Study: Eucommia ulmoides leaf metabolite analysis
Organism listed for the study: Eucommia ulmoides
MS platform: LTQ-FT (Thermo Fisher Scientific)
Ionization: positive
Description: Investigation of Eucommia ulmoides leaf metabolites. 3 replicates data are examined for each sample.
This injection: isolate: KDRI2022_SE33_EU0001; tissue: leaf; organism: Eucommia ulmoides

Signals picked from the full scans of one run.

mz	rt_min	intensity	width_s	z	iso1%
461.200	36.42	2.2e4	6	-	-
982.444	36.45	2.8e4	16	1	60
709.378	36.45	2.3e4	10	-	-
271.188	36.48	2.6e4	33	-	-
704.422	36.48	2.2e4	10	-	-
507.332	36.48	1.3e4	8	-	-
471.220	36.52	2.2e4	11	-	-
466.265	36.56	3.3e4	11	1	18
763.297	36.56	1.7e4	11	-	-
498.255	36.59	6.1e4	13	-	-
503.210	36.59	5.2e4	15	-	-
481.228	36.63	2.3e4	12	1	20
456.244	36.63	2.0e4	8	-	-
729.332	36.63	1.8e4	24	-	-
311.995	36.73	1.6e4	30	-	-
976.434	36.73	1.5e4	18	-	-
610.275	36.73	1.3e4	49	-	-
870.435	36.76	6.1e4	8	-	-
875.390	36.76	5.9e4	8	1	47
835.398	36.76	2.4e4	8	-	-
994.444	36.76	1.9e4	14	-	-
456.281	36.76	1.8e4	18	-	-
870.383	36.76	1.5e4	8	-	-
817.387	36.79	1.4e4	10	-	-
407.131	36.83	4.7e4	10	-	-
907.415	36.83	2.7e4	8	-	-
539.605	36.83	1.6e4	47	-	-
359.738	36.83	1.5e4	59	-	-
402.176	36.83	1.4e4	8	-	-
359.744	36.83	1.4e4	63	-	-
359.741	36.86	1.6e4	55	-	-
483.220	36.99	4.4e4	10	-	-
511.275	36.99	2.5e4	8	-	-
528.302	37.02	6.7e4	10	1	27
609.256	37.02	5.5e4	456	1	44
609.272	37.02	4.1e4	432	-	-
461.239	37.02	2.3e4	8	-	-
478.265	37.02	2.1e4	10	-	-
765.215	37.02	1.4e4	40	-	-
304.641	37.02	1.4e4	20	-	-
